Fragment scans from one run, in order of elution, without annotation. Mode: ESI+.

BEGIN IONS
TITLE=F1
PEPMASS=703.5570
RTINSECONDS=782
184.068 100
185.069 16
387.203 7
197.123 7
250.218 6
627.345 6
119.082 5
279.011 5
153.124 5
319.212 5
393.140 5
100.040 5
294.930 5
244.177 5
291.306 5
408.344 5
147.112 5
148.920 5
189.093 5
701.091 5
104.100 4
329.268 4
END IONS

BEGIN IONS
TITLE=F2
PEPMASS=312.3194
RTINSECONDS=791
312.319 100
310.302 18
255.065 16
128.854 11
281.127 11
173.097 11
171.011 10
139.986 10
133.985 10
142.123 9
195.233 9
270.237 9
156.981 9
167.137 9
233.075 8
271.149 8
173.126 8
310.352 8
153.117 8
203.005 8
290.960 8
256.079 8
END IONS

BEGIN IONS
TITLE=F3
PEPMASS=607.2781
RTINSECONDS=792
607.281 100
547.261 31
548.261 8
461.230 7
460.215 6
309.116 5
605.425 3
177.105 3
543.222 3
550.279 3
459.208 3
549.276 2
321.110 2
505.217 2
515.240 2
578.248 2
447.312 2
491.194 2
473.224 2
216.961 2
433.236 2
447.211 2
END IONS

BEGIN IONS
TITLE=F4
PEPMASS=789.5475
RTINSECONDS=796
789.550 100
397.264 7
398.265 5
415.271 4
358.280 2
357.274 2
416.281 2
433.305 1
359.262 1
265.182 1
416.327 1
787.645 1
785.867 1
786.517 1
787.493 1
665.404 1
667.477 1
102.066 1
399.282 1
247.096 1
374.296 1
435.114 1
END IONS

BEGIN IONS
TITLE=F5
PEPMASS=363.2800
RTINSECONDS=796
179.139 100
363.281 52
307.223 32
123.079 32
159.106 16
109.100 14
109.064 12
223.094 12
135.077 11
180.136 11
151.109 11
331.255 11
187.059 10
211.099 9
273.132 9
331.290 9
137.097 9
261.196 9
154.132 8
235.086 8
263.204 8
117.065 8
END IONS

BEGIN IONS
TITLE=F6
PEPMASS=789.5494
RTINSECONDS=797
789.550 100
415.277 6
397.264 5
433.282 3
357.269 2
787.548 2
787.028 2
359.274 1
787.348 1
322.243 1
251.188 1
149.144 1
532.732 1
279.226 1
206.138 1
338.182 1
787.626 1
674.176 1
416.275 1
183.118 1
370.189 1
465.167 1
END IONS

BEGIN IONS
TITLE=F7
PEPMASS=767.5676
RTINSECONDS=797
357.271 100
358.275 31
339.264 13
247.164 7
221.150 7
181.118 5
275.194 5
713.539 4
195.132 4
340.265 4
359.282 4
215.177 4
109.094 4
161.132 4
375.284 4
175.147 4
243.201 4
203.174 3
153.089 3
321.249 3
201.163 3
163.144 3
END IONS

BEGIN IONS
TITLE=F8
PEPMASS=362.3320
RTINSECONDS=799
362.337 100
135.115 32
109.098 28
123.077 28
145.096 25
128.103 23
152.108 22
100.020 18
105.033 16
190.919 16
109.060 16
95.085 16
93.086 15
166.112 15
323.164 15
262.080 15
161.122 15
238.201 15
124.066 15
133.096 15
194.079 15
221.224 15
END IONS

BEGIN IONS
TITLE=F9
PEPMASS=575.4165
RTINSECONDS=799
575.418 100
573.400 55
351.245 21
265.246 18
248.251 17
165.123 17
197.185 16
172.075 15
188.104 15
289.167 15
351.286 15
355.760 15
534.316 14
140.978 14
202.078 14
266.261 14
187.150 14
213.148 14
403.182 14
352.263 14
179.217 13
281.157 13
END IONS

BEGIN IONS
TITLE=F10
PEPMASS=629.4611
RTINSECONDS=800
629.465 100
627.436 56
333.124 23
335.213 18
572.361 18
627.315 18
611.444 17
217.087 16
255.128 16
343.105 16
604.373 16
266.196 14
241.149 14
610.448 14
626.314 14
429.110 14
275.127 13
343.219 13
351.234 13
332.218 13
154.021 13
609.530 12
END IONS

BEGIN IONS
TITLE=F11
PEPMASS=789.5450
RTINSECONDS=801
789.550 100
787.540 13
138.058 12
523.440 12
787.611 12
315.114 11
251.269 11
332.181 11
471.930 11
741.189 10
157.113 10
279.908 10
758.925 10
397.298 10
431.964 10
276.169 9
450.337 9
640.466 9
668.391 9
339.301 9
201.111 9
303.193 9
END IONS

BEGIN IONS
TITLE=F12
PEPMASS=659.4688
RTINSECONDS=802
659.473 100
657.454 64
144.087 18
309.238 17
657.361 17
656.446 17
330.054 16
177.102 16
626.428 15
585.325 15
527.495 15
346.219 14
172.070 14
196.869 14
135.107 14
340.125 14
369.030 13
334.943 13
128.060 13
235.119 13
535.147 13
137.102 12
END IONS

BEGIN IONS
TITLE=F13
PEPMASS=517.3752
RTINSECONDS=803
517.379 100
515.374 11
129.071 10
225.102 10
189.170 9
264.076 9
184.948 9
233.913 8
377.296 8
149.024 8
351.189 8
471.314 8
401.176 8
454.332 8
209.116 7
179.139 7
223.141 7
427.312 7
175.916 7
223.162 7
279.197 7
337.242 7
END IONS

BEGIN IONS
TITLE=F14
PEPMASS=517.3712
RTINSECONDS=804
517.377 100
225.104 22
144.076 15
149.094 14
247.114 12
252.035 12
470.953 12
145.105 12
204.076 12
304.852 12
106.031 11
193.055 11
249.111 11
243.199 10
514.381 10
357.309 10
360.076 10
362.229 10
130.058 10
395.214 10
187.103 10
265.179 10
END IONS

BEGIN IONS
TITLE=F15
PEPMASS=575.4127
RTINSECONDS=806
575.414 100
351.240 23
109.097 23
352.261 20
573.415 19
265.242 17
311.213 15
121.098 14
135.093 13
154.131 13
391.256 13
213.185 13
572.301 12
298.953 12
147.108 12
264.249 12
353.261 12
125.063 12
280.216 12
515.307 12
573.330 12
291.230 11
END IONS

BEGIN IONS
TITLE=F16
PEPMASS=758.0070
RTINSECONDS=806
755.436 100
565.389 95
365.125 84
175.130 79
157.094 78
363.281 77
137.094 77
564.354 77
563.375 76
389.246 71
447.281 68
221.070 65
567.802 65
186.120 64
225.107 64
619.454 64
445.262 63
178.982 62
157.104 61
169.099 61
292.211 61
68.973 60
END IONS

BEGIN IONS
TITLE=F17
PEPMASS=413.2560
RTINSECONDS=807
413.259 100
301.133 86
302.139 34
189.011 28
170.997 14
120.042 10
125.959 10
229.128 10
115.972 10
173.994 9
235.889 9
239.001 9
270.117 9
281.709 9
130.067 9
371.155 9
175.142 8
196.036 8
245.034 8
95.085 8
299.263 8
302.169 8
END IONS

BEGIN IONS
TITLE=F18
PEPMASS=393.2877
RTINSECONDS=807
149.020 100
393.287 13
150.020 10
151.027 5
167.030 4
391.219 4
121.024 4
144.088 4
241.083 3
177.001 3
335.252 3
199.008 3
169.868 3
239.269 3
268.083 3
105.049 3
170.988 3
204.005 3
233.121 3
219.073 3
105.074 3
257.112 3
END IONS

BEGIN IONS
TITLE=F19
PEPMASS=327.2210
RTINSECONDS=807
327.222 100
233.886 25
130.122 22
212.078 18
284.284 18
135.113 16
256.266 16
142.074 16
147.075 16
325.213 15
98.989 15
192.865 15
321.985 14
107.051 14
163.138 14
228.887 14
181.150 13
229.124 13
124.081 13
301.689 13
244.860 13
257.249 13
END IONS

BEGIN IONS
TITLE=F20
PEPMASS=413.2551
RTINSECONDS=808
413.256 100
301.132 50
302.138 28
173.127 21
268.910 12
189.010 11
252.979 11
55.025 10
151.140 10
273.082 10
302.106 10
195.090 10
187.100 10
379.174 10
140.066 10
237.109 10
134.055 9
300.064 9
57.924 9
190.010 9
253.244 9
315.088 9
END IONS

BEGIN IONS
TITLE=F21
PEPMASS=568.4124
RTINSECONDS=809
145.094 100
119.084 83
121.097 72
133.097 71
199.143 65
173.125 56
197.127 54
171.111 53
191.136 52
185.125 50
169.096 50
209.126 50
155.080 48
187.143 48
194.103 46
237.157 46
105.069 44
157.097 44
159.110 43
131.079 40
239.173 35
211.144 32
END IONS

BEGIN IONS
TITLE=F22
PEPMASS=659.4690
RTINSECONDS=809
659.467 100
657.451 16
657.354 11
395.214 9
276.869 8
148.089 7
601.451 7
525.279 7
221.200 7
656.432 7
135.084 7
606.165 7
145.083 7
411.912 7
161.140 6
165.086 6
409.209 6
177.117 6
284.170 6
638.292 6
163.143 6
321.190 6
END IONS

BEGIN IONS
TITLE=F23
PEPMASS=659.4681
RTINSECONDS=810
659.470 100
657.449 27
657.357 21
367.249 11
369.185 11
365.216 10
144.074 9
521.793 8
438.285 8
473.347 8
546.572 8
609.605 8
184.081 7
409.190 7
612.445 7
267.175 7
247.188 7
148.099 7
175.023 7
217.188 7
520.332 7
188.102 7
END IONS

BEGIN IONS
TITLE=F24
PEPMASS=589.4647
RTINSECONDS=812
589.464 100
587.407 24
586.507 19
447.278 16
131.032 15
265.246 14
107.111 14
586.408 14
541.347 14
297.283 13
466.225 13
231.120 13
419.165 13
545.383 12
301.146 12
96.085 12
255.168 12
302.123 12
303.206 12
472.749 12
147.113 12
177.152 12
END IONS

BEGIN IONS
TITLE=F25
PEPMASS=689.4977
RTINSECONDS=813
689.493 100
687.447 17
686.411 14
175.128 12
545.346 11
525.268 11
149.082 10
189.123 10
349.284 10
372.216 10
362.282 10
107.082 10
633.413 10
120.077 9
523.138 9
537.364 9
580.337 9
152.037 9
348.233 9
656.152 9
389.273 9
479.049 9
END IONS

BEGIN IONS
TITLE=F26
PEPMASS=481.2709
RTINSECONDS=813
481.266 100
225.130 9
171.140 7
273.282 7
174.009 7
281.119 7
299.276 7
288.161 6
184.890 6
437.196 6
208.208 6
210.065 6
217.194 6
291.233 6
116.961 6
121.101 6
177.093 6
255.082 6
313.133 6
134.083 6
185.064 6
126.034 6
END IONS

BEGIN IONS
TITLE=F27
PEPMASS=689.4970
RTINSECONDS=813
689.497 100
687.466 16
550.500 10
302.279 10
119.992 9
640.337 9
338.224 9
350.700 9
155.095 9
313.207 9
321.221 9
655.964 9
224.139 9
373.179 9
145.101 9
277.071 9
223.271 9
250.170 9
175.132 8
651.422 8
459.343 8
533.656 8
END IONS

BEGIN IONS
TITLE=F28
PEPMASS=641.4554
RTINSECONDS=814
639.442 100
641.463 86
623.484 35
332.229 34
638.484 33
639.799 28
583.363 27
164.150 27
383.292 27
255.200 26
261.137 26
97.029 26
450.234 26
179.059 25
193.116 25
249.152 25
346.201 25
155.177 25
360.211 25
413.260 25
639.737 25
201.153 24
END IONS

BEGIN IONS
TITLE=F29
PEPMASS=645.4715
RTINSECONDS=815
645.471 100
643.466 25
642.466 19
481.256 10
334.236 10
339.226 8
121.100 7
604.296 7
553.012 7
178.081 7
247.073 7
211.210 7
159.113 7
168.108 7
213.170 7
497.832 6
175.094 6
304.012 6
641.460 6
139.025 6
145.098 6
265.232 6
END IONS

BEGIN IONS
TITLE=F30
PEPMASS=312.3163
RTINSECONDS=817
312.317 100
256.065 15
310.305 14
244.946 8
272.116 7
235.830 7
206.259 7
130.122 7
243.123 7
121.096 7
222.979 7
254.273 6
97.095 6
256.261 6
250.053 6
116.100 6
128.958 6
216.076 6
291.979 5
253.234 5
223.211 5
142.119 5
END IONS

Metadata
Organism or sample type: Homo sapiens
Acquired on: maXis
Study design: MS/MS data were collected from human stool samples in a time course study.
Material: stool
Method: maXis instrument, MS/MS
Project: Human Stool Study from Human Stool
Accession: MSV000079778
